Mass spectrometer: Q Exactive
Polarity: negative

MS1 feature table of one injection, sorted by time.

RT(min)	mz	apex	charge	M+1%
18.58	895.709	1.8e5	-	-
18.58	85.752	1.5e5	-	-
18.58	667.285	1.4e5	-	-
18.58	87.974	1.4e5	-	-
18.58	225.969	1.3e5	-	-
18.58	248.895	1.2e5	-	-
18.58	369.387	1.2e5	-	-
18.58	547.326	1.2e5	-	-
18.58	93.861	9.6e4	-	-
18.58	383.890	9.0e4	-	-
18.58	478.858	8.4e4	-	-
18.58	284.959	7.3e4	-	-
18.58	441.109	7.1e4	-	-
18.58	248.974	6.7e4	-	-
18.60	399.885	5.6e5	-	-
18.60	400.841	4.5e5	-	-
18.60	295.040	1.9e5	-	-
18.60	294.882	1.6e5	-	-
18.60	401.084	1.6e5	-	-
18.61	845.231	4.7e5	2	69
18.61	309.951	4.2e5	-	-
18.61	789.744	4.2e5	-	-
18.61	754.423	3.8e5	-	-
18.61	898.211	3.3e5	-	-
18.61	163.016	3.1e5	-	-
18.61	620.816	2.0e5	-	-
18.61	70.313	2.0e5	-	-
18.61	315.403	1.8e5	-	-
18.61	661.451	1.7e5	-	-
18.61	726.781	1.7e5	-	-
18.61	356.905	1.5e5	-	-
18.63	315.903	1.2e5	-	-
18.63	697.109	9.0e4	-	-
18.63	507.335	7.8e4	-	-
18.63	481.888	5.8e4	-	-
18.63	508.836	5.2e5	-	-
18.63	294.890	4.2e5	-	-
18.63	188.931	3.3e5	-	-
18.63	228.947	2.3e5	-	-
18.63	347.865	1.3e5	-	-
18.63	228.914	8.9e4	-	-
18.63	227.924	7.0e4	-	-
18.63	254.929	4.3e4	-	-
18.65	237.933	2.9e5	-	-
18.66	898.712	2.3e5	-	-
18.66	228.917	2.0e5	-	-
18.66	189.009	2.0e5	-	-
18.66	123.004	1.8e5	-	-
18.66	803.408	1.8e5	-	-
18.66	73.978	1.6e5	-	-
18.66	335.061	1.6e5	-	-
18.66	334.870	1.5e5	-	-
18.66	417.904	1.3e5	-	-
18.66	322.889	1.2e5	-	-
18.66	485.855	1.0e5	-	-
18.66	360.895	5.4e4	-	-
18.67	229.025	2.7e5	-	-
18.67	378.887	2.2e5	-	-
18.67	311.939	1.1e5	-	-
18.67	412.887	7.4e4	-	-
18.68	522.864	5.7e5	-	-
18.68	767.754	2.9e5	-	-
18.68	334.914	1.9e5	-	-
18.68	103.414	1.7e5	-	-
18.68	790.078	1.7e5	-	-
18.68	403.878	1.2e5	-	-
18.68	93.861	8.0e4	-	-
18.68	228.836	7.6e4	-	-
18.68	438.866	5.1e4	-	-
18.70	825.065	2.0e5	-	-
18.70	754.424	1.6e5	-	-
18.70	294.769	1.4e5	-	-
18.70	334.734	1.4e5	-	-
18.70	400.656	1.4e5	-	-
18.70	161.952	1.2e5	-	-
18.70	646.791	1.1e5	-	-
18.70	191.951	9.5e4	-	-
18.70	333.899	8.6e4	-	-
18.70	354.893	6.1e4	-	-
18.70	418.904	4.5e4	-	-
18.73	866.725	1.9e5	-	-
18.73	122.932	1.8e5	-	-
18.73	440.893	1.2e5	-	-
18.73	401.076	1.1e5	-	-
18.73	166.901	8.5e4	-	-
18.75	860.388	1.9e5	-	-
18.75	266.930	1.2e5	-	-
18.75	76.200	1.2e5	-	-
18.75	768.087	1.2e5	-	-
18.75	257.922	1.2e5	-	-
18.75	294.773	1.0e5	-	-
18.75	335.062	9.9e4	-	-
18.75	72.535	6.3e4	-	-
18.75	268.910	6.1e4	-	-
18.75	269.042	4.9e4	-	-
18.77	311.939	5.2e4	-	-
18.78	101.989	1.4e5	-	-
18.78	334.870	1.4e5	-	-
18.78	225.969	1.1e5	-	-
18.78	386.881	1.1e5	-	-
18.78	138.999	1.0e5	-	-
18.78	306.922	1.0e5	-	-
18.78	335.054	8.9e4	-	-
18.78	229.030	5.1e4	-	-
18.78	228.969	4.9e4	-	-
18.78	284.959	4.8e4	-	-
18.78	244.875	4.3e4	-	-
18.80	347.909	4.6e4	-	-
18.80	163.017	1.7e5	-	-
18.80	122.962	1.6e5	-	-
18.80	759.767	8.7e4	-	-
18.80	483.875	7.7e4	-	-
18.80	103.028	6.7e4	-	-
18.83	228.917	1.6e5	-	-
18.83	334.738	8.9e4	-	-
18.83	228.837	5.8e4	-	-
18.83	394.853	5.6e4	-	-
18.83	360.895	4.6e4	-	-
18.85	162.954	3.1e5	-	-
18.85	229.021	1.4e5	-	-
18.85	838.397	1.0e5	-	-
18.85	295.034	7.3e4	-	-
18.85	116.963	6.7e4	-	-
18.85	123.902	5.0e4	-	-
18.85	336.891	5.0e4	-	-
18.87	417.861	6.2e4	-	-
18.87	803.408	6.1e4	-	-
18.87	334.924	5.8e4	-	-
18.87	246.930	5.8e4	-	-
18.92	232.925	5.5e4	-	-
18.92	188.931	1.2e5	-	-
18.92	200.958	8.5e4	-	-
18.92	958.681	4.4e4	-	-
18.95	905.696	7.4e4	-	-
18.95	178.903	4.9e4	-	-
18.97	673.771	1.9e5	1	19
18.97	726.752	1.7e5	-	-
18.97	832.716	9.8e4	-	-
18.97	852.718	8.9e4	-	-
18.97	799.732	8.8e4	-	-
18.97	808.064	8.7e4	-	-
18.97	885.699	8.3e4	-	-
18.97	830.054	7.0e4	-	-
18.97	688.769	5.2e4	-	-
19.00	640.783	1.7e5	1	19
19.00	620.787	1.6e5	1	17
19.00	693.767	1.5e5	1	45
19.00	779.736	1.5e5	-	-
19.00	746.748	1.3e5	-	-
19.00	163.015	8.1e4	-	-
19.00	118.927	6.2e4	-	-
19.00	461.838	5.1e4	-	-
19.02	408.856	4.1e5	1	12
19.02	562.801	2.3e5	1	7
19.02	567.803	1.1e5	-	-
19.02	587.799	8.0e4	1	22
19.02	272.883	6.7e4	-	-
19.02	668.766	6.1e4	-	-
19.02	194.906	5.3e5	-	-
19.02	522.807	4.7e5	1	5
19.02	355.874	3.6e5	1	11
19.02	375.870	3.6e5	1	15
19.02	628.774	3.2e5	1	15
19.02	840.707	2.5e5	-	-
19.02	734.739	1.7e5	-	-
19.02	946.672	1.6e5	-	-
19.02	114.934	1.2e5	-	-
19.02	701.753	1.0e5	-	-
19.02	754.737	8.6e4	-	-
19.02	787.722	8.0e4	-	-
19.02	138.911	6.2e4	-	-
19.02	392.881	6.1e4	-	-
19.02	595.786	5.9e4	1	32
19.02	469.825	5.9e4	-	-
19.04	681.758	9.2e4	-	-
19.04	648.770	8.6e4	1	36
19.04	575.790	6.5e4	1	30
19.05	117.929	2.7e5	-	-
19.05	288.896	1.3e5	-	-
19.05	284.899	1.1e5	-	-
19.05	689.745	8.7e4	1	35
19.05	962.646	8.5e4	-	-
19.05	195.906	7.9e4	-	-
19.05	500.825	7.0e4	-	-
19.05	762.724	6.7e4	-	-
19.05	656.756	6.3e4	1	30
19.05	432.874	5.4e4	-	-
19.05	684.743	4.4e4	-	-
19.05	127.999	4.3e4	-	-
19.07	636.761	8.3e4	1	28
19.07	603.773	5.0e4	-	-
19.07	750.716	1.4e5	-	-
19.07	856.681	1.3e5	-	-
19.07	363.861	1.2e5	1	24
19.07	578.775	1.0e5	1	8
19.07	286.917	8.4e4	-	-
19.07	326.910	6.5e4	-	-
19.07	664.744	6.0e4	1	24
19.07	717.728	5.9e4	-	-
19.07	697.731	5.1e4	1	60
